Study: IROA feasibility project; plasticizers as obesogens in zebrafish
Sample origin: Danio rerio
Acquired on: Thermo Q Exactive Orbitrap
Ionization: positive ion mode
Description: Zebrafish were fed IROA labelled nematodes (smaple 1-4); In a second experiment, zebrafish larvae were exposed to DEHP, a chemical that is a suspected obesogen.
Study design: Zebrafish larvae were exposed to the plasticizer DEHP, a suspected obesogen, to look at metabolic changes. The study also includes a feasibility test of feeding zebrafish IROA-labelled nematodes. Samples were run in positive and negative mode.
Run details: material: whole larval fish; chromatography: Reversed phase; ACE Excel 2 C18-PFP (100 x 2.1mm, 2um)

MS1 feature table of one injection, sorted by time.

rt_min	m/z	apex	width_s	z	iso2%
7.90	281.135	1.0e5	2	1	-
7.90	341.156	8.6e4	2	1	-
7.90	183.101	7.1e4	6	1	-
7.90	323.085	5.4e4	2	-	-
7.90	157.054	4.8e4	2	-	-
7.90	148.048	3.9e4	2	-	-
7.90	156.042	2.6e5	49	-	-
7.90	197.100	1.4e5	2	-	-
7.90	171.065	6.9e4	2	-	-
7.90	144.992	6.4e4	49	-	-
7.90	223.093	5.8e4	4	-	-
7.90	141.071	5.3e4	20	-	-
7.90	177.567	4.1e4	1	-	-
7.90	99.526	3.9e4	2	-	-
7.91	82.022	1.2e5	1	-	-
7.91	83.536	8.9e4	12	-	-
7.91	309.130	7.9e4	2	1	-
7.91	108.536	5.8e4	2	-	-
7.91	99.557	3.8e4	3	-	-
7.91	239.125	6.8e4	2	-	-
7.92	162.008	4.9e4	49	-	-
7.93	102.006	5.5e4	2	-	-
7.94	91.524	1.2e5	50	-	-
7.94	228.133	1.4e5	2	-	-
7.94	220.116	7.8e4	2	-	-
7.95	173.080	8.5e4	2	-	-
7.96	127.075	7.3e4	5	-	-
7.96	83.037	6.8e4	5	-	-
7.96	225.109	5.3e4	2	-	-
7.97	96.526	5.1e4	13	-	-
7.98	267.120	2.4e5	2	1	-
7.98	309.130	6.3e4	2	-	-
7.98	119.013	6.0e4	117	-	-
7.98	90.507	5.9e4	2	-	-
7.98	337.088	6.3e4	3	1	-
7.98	245.137	4.5e4	2	-	-
7.99	90.506	6.5e4	2	-	-
7.99	476.305	1.6e5	2	1	-
7.99	211.094	6.3e4	2	-	-
7.99	251.088	4.6e4	2	-	-
7.99	481.262	4.3e4	2	-	-
8.01	225.072	4.2e4	3	-	-
8.02	70.514	4.8e4	9	-	-
8.02	114.073	1.7e5	77	-	-
8.02	83.037	7.1e4	5	-	-
8.03	267.120	2.3e5	2	-	-
8.03	227.128	1.3e5	2	1	-
8.03	271.114	9.5e4	2	1	-
8.03	128.107	9.2e4	3	-	-
8.03	283.093	3.8e4	2	-	-
8.03	149.023	3.2e5	3	1	-
8.03	177.100	2.2e5	2	1	-
8.03	167.033	1.1e5	3	1	-
8.03	115.075	1.0e5	4	-	-
8.03	200.175	9.2e4	2	-	-
8.03	144.021	8.6e4	4	-	-
8.03	262.165	5.4e4	2	-	-
8.04	83.517	6.4e4	7	-	-
8.04	86.060	4.9e4	4	-	-
8.04	197.078	2.4e5	2	1	-
8.04	229.146	1.7e5	2	1	-
8.04	157.085	7.5e4	3	1	-
8.04	99.044	6.9e4	3	-	-
8.04	131.533	4.7e4	1	-	-
8.04	212.120	4.1e4	2	1	-
8.04	72.009	3.8e4	27	-	-
8.04	239.088	1.1e5	2	1	-
8.05	182.107	7.0e4	4	2	-
8.05	90.550	8.6e4	3	-	-
8.05	102.062	5.6e4	3	-	-
8.06	90.506	5.3e4	3	-	-
8.06	111.522	5.2e4	28	-	-
8.07	297.166	3.8e4	2	-	-
8.07	185.080	6.0e4	3	-	-
8.08	89.507	1.8e5	3	-	-
8.09	253.140	9.5e4	2	-	-
8.09	309.130	9.1e4	3	1	-
8.09	102.006	6.1e4	10	-	-
8.10	91.024	1.8e5	140	-	-
8.10	271.114	1.6e5	2	1	-
8.10	269.135	1.4e5	3	1	-
8.10	166.117	4.7e4	3	-	-
8.10	287.088	4.1e4	2	-	-
8.11	520.332	1.0e5	2	1	-
8.11	253.104	7.2e4	2	-	-
8.11	173.081	8.8e4	2	-	-
8.11	127.112	7.5e4	6	-	-
8.11	89.507	1.9e5	2	-	-
8.11	155.070	4.6e4	2	-	-
8.12	174.570	9.6e4	2	-	-
8.12	145.085	4.2e4	2	-	-
8.12	100.533	3.8e4	3	-	-
8.12	75.030	8.8e4	2	-	-
8.12	113.036	7.9e4	2	-	-
8.12	172.106	7.1e4	2	-	-
8.12	109.101	7.1e4	5	-	-
8.12	108.518	5.5e4	2	-	-
8.12	147.100	5.5e4	2	-	-
8.12	170.561	5.3e4	2	-	-
8.12	285.130	4.1e4	2	-	-
8.13	329.156	3.2e5	2	1	-
8.13	183.141	2.5e5	2	-	-
8.13	174.110	2.0e5	2	-	-
8.13	152.108	1.8e5	2	-	-
8.13	176.126	1.4e5	2	-	-
8.13	226.127	1.2e5	2	-	-
8.13	108.536	1.1e5	2	-	-
8.13	171.089	1.1e5	2	-	-
8.13	297.129	1.1e5	3	-	-
8.13	183.575	8.1e4	1	-	-
8.13	312.085	6.9e4	2	-	-
8.13	144.081	6.9e4	2	-	-
8.13	163.063	6.2e4	2	-	-
8.13	341.157	4.9e4	6	-	-
8.13	152.102	4.5e4	2	-	-
8.13	99.557	4.0e4	3	-	-
8.13	304.067	3.8e4	2	-	-
8.13	179.109	3.3e5	2	-	-
8.13	111.541	2.4e5	3	-	-
8.13	230.138	1.7e5	2	-	-
8.13	281.135	1.4e5	2	1	-
8.13	83.536	1.0e5	65	-	-
8.13	345.130	7.7e4	3	-	-
8.13	182.108	6.8e4	2	-	-
8.13	90.507	6.2e4	5	-	-
8.13	91.542	4.3e4	3	-	-
8.13	172.067	4.2e4	1	-	-
8.13	99.526	3.8e4	3	-	-
8.13	229.129	8.6e4	2	-	-
8.14	90.550	6.6e4	2	-	-
8.14	234.133	5.0e4	2	-	-
8.14	190.122	4.3e4	2	-	-
8.14	269.171	4.0e4	3	-	-
8.14	90.506	8.7e4	5	-	-
8.15	199.095	4.2e4	5	-	-
8.16	144.021	4.5e4	5	-	-
8.16	330.204	8.0e4	2	1	-
8.17	283.115	1.7e5	5	1	-
8.17	82.022	1.6e5	19	-	-
8.17	191.068	4.0e4	5	-	-
8.18	89.507	1.9e5	6	-	-
8.18	309.130	7.7e4	3	-	-
8.19	256.129	2.2e5	2	-	-
8.19	90.521	9.0e4	3	-	-
8.19	73.532	7.0e4	16	-	-
8.19	274.139	6.1e4	2	-	-
8.19	248.111	9.4e4	3	1	-
8.19	96.526	5.3e4	21	-	-
8.20	283.094	4.4e4	2	-	-
8.20	267.120	2.5e5	2	1	-
8.20	245.137	5.3e4	2	-	-
8.21	169.086	1.8e5	5	1	-
8.21	70.514	4.7e4	5	-	-
8.21	262.165	4.6e4	2	-	-
8.21	90.548	9.3e4	11	-	-
8.22	564.359	5.8e4	2	-	-
8.22	223.093	4.7e4	2	-	-
8.22	201.112	4.5e4	2	-	-
8.23	211.094	2.6e5	2	1	-
8.23	329.156	1.2e5	2	1	-
8.23	278.159	4.5e4	3	-	-
8.23	341.157	5.4e4	2	-	-
8.23	311.088	4.1e4	2	-	-
8.24	269.135	2.1e5	2	1	-
8.24	170.117	2.0e5	2	1	-
8.24	188.127	1.6e5	2	1	-
8.24	90.549	8.2e4	2	-	-
8.24	210.109	6.1e4	2	-	-
8.24	102.062	6.0e4	2	-	-
8.25	82.022	1.5e5	2	-	-
8.25	129.091	5.5e4	6	-	-
8.25	253.104	4.9e4	4	-	-
8.26	178.117	8.2e4	2	-	-
8.26	70.514	4.4e4	9	-	-
8.26	242.149	1.2e5	2	-	-
8.26	234.132	5.6e4	2	-	-
8.26	172.096	4.7e4	2	-	-
8.27	77.999	5.2e4	6	-	-
8.27	82.022	1.7e5	5	-	-
8.27	91.524	1.2e5	122	-	-
8.27	313.162	1.1e5	2	1	-
8.27	299.089	7.6e4	2	-	-
8.27	83.517	6.3e4	14	-	-
8.28	168.065	1.3e5	3	-	-
8.28	295.114	1.2e5	2	1	-
8.28	311.146	4.4e4	3	-	-
8.28	265.104	1.4e5	2	1	-
8.28	255.943	4.0e4	48	-	-
8.29	123.049	1.2e5	1	-	-
8.29	227.128	3.9e4	3	-	-
8.30	297.130	5.0e4	2	-	-
8.30	202.144	1.1e5	2	-	-
8.30	102.060	7.5e4	26	-	-
8.30	99.014	8.6e4	2	-	-
8.30	271.151	4.6e4	2	-	-
8.31	281.099	4.8e4	2	-	-
8.31	353.156	3.8e4	3	-	-
8.32	73.532	6.4e4	10	-	-
8.32	83.517	6.2e4	3	-	-
8.32	102.062	6.0e4	3	-	-
8.33	231.153	9.0e4	2	-	-
8.33	230.150	5.6e4	2	-	-
8.34	102.007	7.0e4	2	-	-
8.34	231.123	5.2e4	2	-	-
8.34	287.088	8.0e4	2	1	-
8.35	192.102	1.2e5	2	1	-
8.35	244.128	1.1e5	2	-	-
8.35	236.110	5.3e4	2	-	-
8.36	137.132	1.5e5	4	1	-
8.36	313.162	1.1e5	2	1	-
8.36	283.151	9.2e4	2	1	-
8.36	222.131	3.7e4	2	-	-
8.37	309.130	8.9e4	2	1	-
8.37	213.111	4.7e4	8	-	-
8.37	269.135	1.1e5	4	1	-
8.38	99.014	9.0e4	10	-	-
8.38	83.517	7.8e4	8	-	-
8.38	151.112	6.2e4	4	-	-
8.39	209.115	1.5e5	4	-	-
8.39	311.146	4.0e4	6	-	-
8.39	143.070	3.9e4	3	-	-
8.39	283.115	1.1e5	2	-	-
8.39	265.104	1.1e5	5	1	-
8.39	169.122	6.8e4	5	-	-
8.39	299.089	5.9e4	2	-	-
8.40	278.159	5.9e4	2	-	-
8.40	290.159	1.3e5	3	1	-
8.40	311.088	1.3e5	3	1	-
8.40	90.521	7.8e4	2	-	-
8.40	318.191	4.3e4	3	-	-
8.41	273.133	6.9e4	3	-	-
8.41	235.094	8.6e4	8	-	-
8.41	197.070	4.8e4	3	-	-
8.41	172.133	5.6e4	12	-	-
8.42	228.133	1.7e5	3	-	-
8.42	216.133	1.4e5	2	-	-
8.42	220.116	1.1e5	2	1	-
8.42	187.097	5.7e4	3	-	-
8.42	208.116	5.7e4	2	-	-
8.42	204.122	4.0e4	2	-	-
8.43	273.167	1.9e5	4	1	-
8.43	251.184	1.4e5	5	1	-
8.43	168.109	1.0e5	2	2	-
8.43	180.080	4.9e4	3	-	-
8.43	90.507	7.0e4	14	-	-
8.43	181.122	5.0e4	2	1	-
8.44	287.088	1.3e5	2	1	-
8.44	232.123	6.8e4	2	2	-
8.44	130.509	4.8e4	23	-	-
8.44	99.044	3.7e4	3	-	-
8.44	82.022	1.7e5	7	-	-
8.44	236.110	7.1e4	2	-	-
8.44	297.130	4.4e4	3	-	-
8.44	199.107	4.3e4	3	-	-
8.45	244.128	1.4e5	2	-	-
8.45	236.130	8.5e4	2	-	-
8.45	353.155	5.9e4	3	1	-
8.45	90.507	5.3e4	2	-	-
8.46	102.007	7.1e4	3	-	-
8.46	109.101	7.4e4	3	-	-
8.46	179.109	1.8e5	2	-	-
8.46	341.157	4.6e4	3	-	-
8.47	82.022	1.6e5	1	-	-
8.47	73.532	6.3e4	11	-	-
8.47	357.235	5.4e4	2	2	-
8.48	169.086	1.8e5	9	1	-
8.48	95.044	8.7e4	52	-	-
8.49	387.198	4.0e4	2	-	-
8.49	90.506	5.9e4	3	-	-
8.49	367.172	3.9e4	2	-	-
8.50	88.023	3.2e5	1	-	-
8.50	459.255	1.4e5	2	1	-
8.50	276.951	5.8e4	3	-	-
8.50	217.997	4.2e4	3	-	-
8.51	313.070	3.2e5	3	1	-
8.51	138.514	2.8e5	2	-	-
8.51	505.132	2.1e5	2	1	-
8.51	130.024	1.8e5	2	-	-
8.51	278.159	1.5e5	4	-	-
8.51	190.002	1.4e5	3	-	-
8.51	135.042	1.3e5	2	-	-
8.51	385.219	1.3e5	2	1	-
8.51	318.049	1.1e5	3	-	-
8.51	278.060	8.9e4	3	-	-
8.51	107.013	7.1e4	2	-	-
8.51	201.050	6.3e4	2	-	-
8.51	363.237	5.3e4	2	-	-
8.51	128.107	4.8e4	11	-	-
8.51	157.061	4.6e4	2	-	-
8.51	113.528	3.8e4	2	-	-
8.51	175.013	3.0e5	2	2	-
8.51	305.029	2.0e5	2	-	-
8.51	126.505	1.8e5	3	-	-
8.51	257.008	1.7e5	2	-	-
8.51	405.081	1.5e5	2	1	-
8.51	228.990	1.4e5	2	-	-
8.51	489.170	1.3e5	1	1	-
8.51	285.521	1.3e5	2	2	-
8.51	158.526	1.2e5	2	-	-
8.51	117.500	1.0e5	2	-	-
8.51	207.158	9.5e4	7	-	-
8.51	136.531	9.1e4	2	-	-
8.51	229.141	8.4e4	8	-	-
8.51	272.053	8.3e4	1	-	-
8.51	738.220	8.0e4	2	1	-
8.51	231.028	6.9e4	2	-	-
8.51	143.106	6.5e4	5	-	-
8.51	70.028	6.2e4	2	-	-
8.51	121.019	5.8e4	2	-	-
8.51	511.152	5.7e4	2	-	-
8.51	108.536	5.5e4	2	-	-
8.51	331.079	5.0e4	3	-	-
8.51	114.019	4.6e4	2	-	-
8.51	329.043	4.6e4	2	-	-
8.51	527.113	4.5e4	2	-	-
8.51	148.039	4.2e4	3	-	-
8.51	354.095	4.0e4	3	-	-
8.51	243.122	3.8e4	4	-	-
8.51	153.018	2.2e5	2	-	-
8.51	125.023	1.5e5	2	-	-
8.51	141.532	1.2e5	2	-	-
8.51	170.034	1.1e5	3	-	-
8.51	140.010	1.0e5	3	-	-
8.51	254.045	8.5e4	2	-	-
8.51	129.509	7.7e4	3	-	-
8.51	108.494	6.7e4	2	-	-
8.51	128.028	4.2e4	2	-	-
8.51	131.023	3.7e4	2	-	-
8.52	104.523	4.3e4	3	-	-
8.52	125.096	6.6e4	4	-	-
8.52	292.174	6.0e4	3	-	-
8.52	169.049	4.3e4	2	-	-
8.52	181.083	4.0e4	4	-	-
8.52	306.190	1.8e5	3	1	-
8.52	115.075	1.6e5	4	-	-
8.52	329.156	8.8e4	2	1	-
8.52	195.993	5.1e4	136	-	-
8.52	77.999	5.0e4	23	-	-
8.52	260.149	4.4e4	2	-	-
8.53	253.104	5.3e4	5	-	-
8.54	299.089	8.1e4	2	-	-
8.54	345.152	4.1e4	2	-	-
8.54	89.507	1.8e5	5	-	-
8.54	90.503	9.3e4	4	-	-
8.55	82.022	1.7e5	5	-	-
8.55	285.130	1.6e5	2	1	-
8.55	83.517	7.0e4	5	-	-
8.55	363.237	4.8e4	2	-	-
8.55	379.247	4.2e4	2	-	-
8.55	111.522	6.3e4	34	-	-
8.56	129.091	6.4e4	6	-	-
8.56	139.075	6.4e4	5	-	-
8.56	83.037	5.6e4	2	-	-
8.56	70.514	4.8e4	16	-	-
8.56	279.170	4.0e4	2	1	-
8.57	175.096	2.3e5	2	1	-
8.57	136.544	1.6e5	3	-	-
8.57	148.554	4.2e4	3	-	-
8.57	254.069	4.1e4	3	-	-
8.57	102.006	7.8e4	4	-	-
8.58	83.517	6.5e4	5	-	-
8.58	213.112	1.1e5	3	-	-
8.58	235.094	9.3e4	3	1	-
8.59	269.135	6.8e4	5	-	-
8.59	83.037	5.8e4	1	-	-
8.60	295.114	1.3e5	2	-	-
8.60	311.088	4.1e4	2	-	-
8.61	313.162	1.9e5	3	1	-
8.61	290.159	5.6e4	2	-	-
8.61	89.507	1.8e5	1	-	-
8.62	99.014	8.3e4	8	-	-
8.62	225.111	3.9e4	3	-	-
8.62	156.042	1.9e5	88	1	-
8.62	265.104	6.4e4	3	-	-
8.63	82.022	1.8e5	5	-	-
8.63	102.007	7.7e4	6	-	-
8.63	534.255	5.4e4	2	2	-
8.63	218.984	4.5e4	88	-	-
8.64	210.112	5.2e4	2	2	-
8.64	168.109	3.8e4	3	2	-
8.65	90.549	9.6e4	6	-	-
8.65	363.237	5.8e4	2	-	-
8.65	90.507	6.0e4	3	-	-
8.66	181.122	6.2e4	3	-	-
8.66	89.507	1.9e5	6	-	-
8.66	123.080	1.3e5	4	-	-
8.66	287.088	9.1e4	2	1	-
8.66	200.101	4.9e4	2	-	-
8.66	355.172	4.9e4	8	1	-
8.66	294.190	4.7e4	2	-	-
8.66	266.159	3.8e4	2	-	-
8.67	341.157	1.0e5	2	1	-
8.67	90.504	8.8e4	6	-	-
8.67	144.031	5.0e4	4	-	-
8.67	177.040	4.1e4	6	-	-
8.67	190.071	1.8e5	7	-	-
8.67	167.055	2.3e5	7	-	-
8.69	349.114	8.0e4	3	1	-
8.69	345.131	6.4e4	2	1	-
8.69	324.200	5.4e4	2	-	-
